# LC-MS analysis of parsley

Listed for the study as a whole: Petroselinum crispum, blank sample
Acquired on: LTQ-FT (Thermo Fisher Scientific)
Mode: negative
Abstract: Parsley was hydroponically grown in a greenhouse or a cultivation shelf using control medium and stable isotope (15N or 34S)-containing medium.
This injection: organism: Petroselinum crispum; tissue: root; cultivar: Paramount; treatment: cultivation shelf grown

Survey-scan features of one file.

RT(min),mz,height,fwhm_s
44.88,841.2813,5.4e4,12
44.88,494.1518,2.9e4,16
44.88,707.2306,2.4e4,15
44.88,443.1924,2.4e4,14
44.88,477.1615,1.8e4,17
44.88,471.1508,1.7e4,10
44.88,1125.2963,1.3e4,15
44.92,843.2574,7.4e4,15
44.92,513.2556,2.5e4,13
44.92,801.2620,2.3e4,33
44.92,573.1830,2.2e4,21
44.92,553.2293,2.1e4,15
44.92,565.1778,1.7e4,19
44.92,549.1830,1.5e4,25
44.92,705.1652,1.5e4,9
44.96,479.1199,3.0e4,17
44.96,503.2138,2.4e4,11
44.96,1115.3156,1.7e4,13
44.96,552.7272,1.3e4,11
44.99,901.3006,4.5e4,13
44.99,1323.3729,2.2e4,11
44.99,706.1730,2.2e4,23
44.99,643.2612,2.0e4,15
44.99,525.1829,1.7e4,19
45.03,823.1949,3.0e4,17
45.03,981.2659,2.7e4,17
45.03,727.1707,1.6e4,19
45.06,661.1993,5.4e4,19
45.06,1365.3848,2.2e4,13
45.06,141.0404,2.1e4,17
45.06,516.9757,2.0e4,114
45.06,615.1934,1.7e4,19
45.10,881.2368,5.6e4,15
45.10,367.1036,5.4e4,26
45.10,907.3165,4.8e4,11
45.10,549.2196,4.6e4,15
45.10,1099.3694,4.1e4,21
45.10,573.2560,2.4e4,15
45.10,515.1777,2.4e4,15
45.10,1123.3763,2.2e4,13
45.10,614.1542,1.8e4,24
45.10,1281.3404,1.6e4,17
45.10,805.1143,1.5e4,21
45.10,1145.4191,1.3e4,13
45.10,1015.3799,1.2e4,11
45.10,743.1448,1.2e4,21
45.14,939.2793,3.9e4,15
45.14,485.2244,3.1e4,15
45.14,614.1728,1.6e4,15
45.18,1169.4180,2.4e4,13
45.18,463.2188,2.0e4,19
45.21,453.1404,6.1e4,15
45.21,419.1925,2.5e4,21
45.21,565.1932,2.4e4,19
45.21,635.1623,1.3e4,15
45.24,665.1366,4.2e4,12
45.24,617.2238,2.5e4,12
45.24,579.1722,1.2e4,10
45.28,687.2295,4.7e4,14
45.31,1269.3405,5.9e4,21
45.31,1033.2847,3.9e4,10
45.31,565.1566,3.6e4,8
45.31,975.2438,3.2e4,13
45.31,489.1977,2.5e4,19
45.31,937.2997,2.4e4,11
45.31,581.2457,1.2e4,12
45.34,605.1879,7.3e4,19
45.34,981.3262,6.9e4,21
45.34,995.3057,4.8e4,15
45.34,1139.2916,3.4e4,13
45.34,941.2770,3.1e4,11
45.34,614.1385,2.0e4,12
45.34,866.7400,1.8e4,13
45.38,1135.3233,5.4e4,9
45.38,563.1290,4.6e4,22
45.38,566.1484,3.6e4,33
45.38,839.2163,3.1e4,30
45.38,1159.2870,2.5e4,31
45.38,547.2403,2.3e4,17
45.38,1148.8152,2.3e4,15
45.38,563.1529,1.7e4,33
45.38,422.7969,1.5e4,35
45.38,801.2825,1.2e4,8
45.42,847.2220,7.0e4,31
45.42,612.1537,5.6e4,35
45.42,845.1884,3.9e4,26
45.42,1348.9408,3.4e4,31
45.42,671.9710,3.3e4,31
45.42,520.3402,3.0e4,31
45.42,518.8405,2.6e4,31
45.42,1191.8090,2.4e4,31
45.42,870.2224,2.0e4,28
45.42,749.4293,1.4e4,9
45.45,1129.7975,5.5e4,28
45.45,1198.3132,5.1e4,24
45.45,562.0761,4.9e4,31
45.45,519.2145,4.6e4,33
45.45,614.1626,4.6e4,40
45.45,520.7164,3.9e4,33
45.45,480.4951,3.7e4,33
45.45,690.9298,3.6e4,28
45.45,1316.6797,3.2e4,24
45.45,552.7477,3.2e4,26
45.45,481.1373,3.1e4,33
45.45,479.8547,2.9e4,28
45.45,516.9778,2.4e4,28
45.45,750.9927,2.3e4,26
45.45,563.1237,2.1e4,35
45.45,480.7089,2.0e4,33
45.45,613.6955,1.9e4,28
45.45,866.2375,1.9e4,11
45.45,559.0217,1.8e4,21
45.45,670.7191,1.7e4,17
45.45,616.8501,1.6e4,35
45.45,448.2632,1.6e4,35
45.45,769.1903,1.5e4,11
45.45,394.8253,1.4e4,37
45.49,750.2104,7.0e4,31
45.49,747.0971,6.1e4,31
45.49,748.6504,5.8e4,31
45.49,1316.3435,5.4e4,22
45.49,673.2274,5.3e4,33
45.49,839.1751,3.8e4,28
45.49,667.1519,3.2e4,22
45.49,1105.4785,3.1e4,24
45.49,751.7771,2.8e4,28
45.49,966.1303,2.8e4,31
45.49,840.1539,2.4e4,26
45.49,1118.8881,2.3e4,21
45.49,562.5152,2.2e4,26
45.49,483.7231,2.2e4,31
45.49,957.1405,2.0e4,30
45.49,960.9733,1.8e4,21
45.49,502.4943,1.6e4,21
45.49,747.8731,1.5e4,24
45.49,450.2256,1.4e4,15
45.49,325.1462,1.4e4,42
45.52,959.6922,6.5e4,31
45.52,967.4285,6.4e4,31
45.52,677.0251,4.7e4,31
45.52,1315.3433,3.7e4,17
45.52,615.7947,3.6e4,31
45.52,653.1360,2.9e4,19
45.52,518.0939,2.8e4,31
45.52,502.5035,2.6e4,24
45.52,564.1324,2.5e4,26
45.52,845.0839,2.3e4,22
45.52,1131.3016,2.3e4,24
45.52,519.5893,2.1e4,33
45.52,516.7306,2.0e4,31
45.52,450.7886,1.8e4,20
45.52,1065.3846,1.6e4,19
45.52,837.2230,1.5e4,15
45.52,958.4162,1.5e4,25
45.56,916.2392,6.3e4,26
45.56,614.1677,4.7e4,25
45.56,482.1037,3.8e4,31
45.56,1381.8348,3.3e4,17
45.56,517.9695,3.0e4,31
45.56,1173.2233,2.9e4,15
45.56,450.5069,2.6e4,31
45.56,950.2295,2.1e4,20
45.56,345.4769,2.1e4,37
45.56,520.8419,1.7e4,22
45.56,519.3392,1.5e4,20
45.59,609.1284,7.0e4,33
45.59,561.2001,6.7e4,31
45.59,614.1820,4.3e4,22
45.59,1315.6759,4.3e4,22
45.59,690.9539,3.9e4,19
45.59,1256.3347,3.5e4,28
45.59,1354.0161,3.5e4,28
45.59,517.3494,3.3e4,31
45.59,610.5732,3.3e4,31
45.59,552.7653,3.1e4,17
45.59,519.7143,2.8e4,31
45.59,561.6376,2.7e4,31
45.59,847.7221,2.5e4,31
45.59,481.7809,2.5e4,28
45.59,518.7159,2.4e4,33
45.59,1166.2635,2.0e4,15
45.59,844.0935,1.9e4,26
45.59,368.5084,1.7e4,20
45.59,325.1540,1.7e4,24
45.59,564.1304,1.6e4,30
45.59,563.2489,1.6e4,26
45.59,510.4946,1.3e4,31
45.59,612.3040,1.3e4,28
45.59,564.7210,1.2e4,31
45.63,1190.2835,6.6e4,24
45.63,1127.6497,5.9e4,28
45.63,690.9362,5.3e4,25
45.63,1409.8046,5.2e4,22
45.63,560.3267,5.1e4,31
45.63,675.7545,5.1e4,31
45.63,979.3113,5.0e4,22
45.63,552.7542,4.8e4,26
45.63,1122.3767,4.6e4,28
45.63,1125.8861,4.6e4,33
45.63,841.1358,4.1e4,28
45.63,674.4886,3.9e4,33
45.63,846.0773,3.8e4,31
45.63,483.0739,3.8e4,31
45.63,520.4655,3.7e4,31
45.63,1127.2194,3.3e4,24
45.63,789.6382,3.2e4,29
45.63,368.5040,3.0e4,19
45.63,345.4723,3.0e4,22
45.63,1192.8112,2.8e4,28
45.63,518.3424,2.5e4,28
45.63,518.5914,2.4e4,31
45.63,611.6106,2.2e4,31
45.63,1129.4176,2.2e4,26
45.63,481.9964,2.1e4,31
45.63,611.9570,2.0e4,33
45.63,559.8907,1.9e4,28
45.63,558.5881,1.9e4,20
45.63,1127.3373,1.9e4,28
45.63,845.1773,1.8e4,26
45.63,325.1507,1.7e4,37
45.63,563.5424,1.7e4,28
45.63,745.5500,1.7e4,35
45.63,1158.7855,1.6e4,16
45.63,515.8674,1.6e4,14
45.63,609.1185,1.4e4,19
45.63,609.1796,1.4e4,35
45.63,609.5395,1.3e4,26
45.63,846.1911,1.3e4,24
45.63,482.2112,1.3e4,16
45.66,563.8367,6.7e4,33
45.66,1120.6301,6.5e4,28
45.66,1124.1286,6.0e4,28
45.66,869.7214,5.7e4,26
45.66,949.2260,4.4e4,20
45.66,560.7632,3.6e4,31
45.66,845.6897,2.8e4,28
45.66,516.2371,2.1e4,13
45.66,1341.3604,2.0e4,14
45.66,519.9642,1.9e4,33
45.66,425.1952,1.7e4,26
45.66,480.1746,1.6e4,33
45.66,516.8541,1.6e4,30
45.66,481.5667,1.5e4,20
45.66,1412.3712,1.4e4,13
45.66,1173.3463,1.3e4,17
45.66,562.3689,1.2e4,33
45.66,1145.7775,1.2e4,14
45.71,1059.2840,4.3e4,16
45.71,610.1368,4.2e4,31
45.71,909.7367,3.7e4,28
45.71,1343.9069,3.6e4,30
45.71,1186.2968,2.9e4,11
45.71,1060.7862,2.5e4,14
45.71,1154.2499,2.1e4,7
45.71,610.1300,1.9e4,38
45.71,903.2191,1.8e4,9
45.71,565.6081,1.8e4,31
45.71,448.5424,1.7e4,31
45.71,517.2258,1.3e4,16
45.74,891.2939,1.8e4,16
45.74,593.2824,1.6e4,14
45.74,614.1530,1.5e4,14
45.78,1135.3243,5.1e4,12
45.78,1143.3594,4.9e4,14
45.78,853.2493,4.9e4,14
45.78,609.1587,4.3e4,42
45.78,1053.3492,2.9e4,14
45.78,121.8313,2.0e4,14
45.78,609.1189,1.4e4,14
45.78,677.1333,1.3e4,50
45.78,709.0710,1.2e4,20
45.82,855.2574,3.9e4,14
45.82,489.1980,3.2e4,16
45.82,1007.3420,3.0e4,12
45.82,1175.3478,2.3e4,14
45.82,983.3428,1.9e4,12
45.82,345.4664,1.4e4,7
45.82,487.1822,1.4e4,9
45.82,781.2197,1.3e4,14
45.86,427.1248,3.2e4,18
45.86,781.1838,2.2e4,20
45.90,885.2668,1.8e4,13
45.90,633.1678,1.4e4,18
45.94,607.2972,5.4e4,13
45.94,565.1931,2.1e4,13
45.94,829.2570,2.1e4,16
45.97,690.9468,1.4e4,19
46.01,791.2783,1.4e4,15
46.04,459.1509,4.8e4,17
46.04,457.1352,3.4e4,17
46.04,691.2618,2.2e4,15
46.04,463.2551,1.5e4,15
46.04,585.1980,1.4e4,33
46.04,717.2400,1.4e4,13
46.04,1142.2980,1.3e4,15
46.08,860.2209,3.1e4,19
46.08,1157.8038,1.3e4,15
46.11,1051.2968,7.1e4,13
46.11,577.1779,2.0e4,15
46.11,1069.3590,1.9e4,15
46.15,727.1724,2.9e4,17
46.15,1297.4431,2.7e4,11
46.15,629.1278,2.6e4,17
46.15,565.1567,1.8e4,15
46.15,1172.8108,1.6e4,8
46.15,1316.3558,1.3e4,9
46.15,469.1354,1.3e4,24
46.18,722.1936,5.0e4,17
46.18,1281.3904,1.9e4,15
46.18,1250.3107,1.4e4,11
46.18,1223.2900,1.3e4,13
46.22,601.1777,5.4e4,17
46.22,883.2420,3.3e4,15
46.25,619.1668,2.7e4,21
46.25,695.2191,2.3e4,15
46.25,509.2243,2.0e4,15
46.25,877.2413,1.3e4,17
46.25,1083.3583,1.2e4,15
46.29,507.2085,3.9e4,25
46.29,727.2241,3.8e4,17
46.29,547.2401,2.1e4,13
46.29,1077.3667,1.9e4,15
46.29,605.1879,1.4e4,19
46.29,571.1678,1.2e4,21
46.33,497.2242,2.2e4,13
46.33,601.2291,1.5e4,19
46.33,1053.3480,1.3e4,15
46.36,387.0722,2.9e4,36
46.36,485.1667,1.6e4,15
46.39,853.2316,1.8e4,19
46.39,773.1934,1.3e4,17
46.43,665.1360,5.1e4,14
46.43,657.2188,3.9e4,21
46.43,743.3236,1.7e4,10
46.43,961.2633,1.4e4,14
46.46,811.1941,4.5e4,14
46.46,505.2293,2.2e4,17
46.46,571.2190,1.4e4,27
46.49,977.3217,2.4e4,13
46.53,750.2254,4.9e4,19
46.53,325.0388,3.7e4,25
46.53,963.3169,3.0e4,15
46.53,721.1978,1.7e4,15
46.53,1013.2771,1.5e4,15
46.53,631.1256,1.3e4,17
46.57,1251.3825,6.1e4,17
46.57,733.2345,4.7e4,17
46.57,816.2723,4.0e4,21
46.57,727.1723,3.9e4,17
46.57,1187.2653,2.2e4,17
46.57,821.2521,1.8e4,17
46.57,723.2076,1.7e4,17
46.57,1077.3268,1.5e4,19
46.60,722.1932,6.5e4,19
46.60,919.1982,4.6e4,15
46.60,1203.3080,4.5e4,20
46.60,1295.3711,2.9e4,11
46.60,1316.3559,2.4e4,13
46.60,688.2161,2.2e4,13
46.60,557.2242,2.1e4,19
46.60,687.2505,2.1e4,15
46.60,1075.3120,1.8e4,20
46.60,687.2051,1.5e4,20
46.60,973.2280,1.4e4,20
46.60,1250.3093,1.4e4,15
46.64,629.1282,3.1e4,20
46.64,614.1862,2.4e4,17
46.64,690.9478,2.0e4,17
46.64,869.3076,1.6e4,55
46.64,345.4815,1.3e4,15
46.67,1167.4543,3.7e4,12
46.67,981.2328,3.7e4,20
46.67,1223.2899,1.2e4,18
46.70,595.2974,1.6e4,14
46.70,1085.3743,1.6e4,14
46.70,1043.3636,1.4e4,12
46.70,547.2402,1.4e4,14
46.70,690.9592,1.3e4,18
46.74,595.1666,3.8e4,9
46.74,589.1202,2.5e4,28
46.74,589.1774,1.4e4,12
46.77,389.0879,1.9e4,15
46.80,379.0673,1.3e4,15
46.83,491.2135,6.6e4,15
46.83,563.1983,5.6e4,15
46.83,883.3033,3.7e4,23
46.86,489.1978,5.2e4,15
46.86,1167.3224,1.5e4,11
46.89,511.0555,3.4e4,15
46.89,449.1667,1.4e4,17
46.89,582.2493,1.4e4,9
46.92,673.2142,3.4e4,14
46.92,719.2195,2.9e4,19
46.92,593.2819,1.6e4,17
46.92,1029.2170,1.4e4,9
46.92,1139.3502,1.2e4,16
46.95,577.2871,3.3e4,36
46.95,1337.3798,2.7e4,16
46.95,690.9488,1.7e4,38
46.95,1067.3265,1.6e4,18
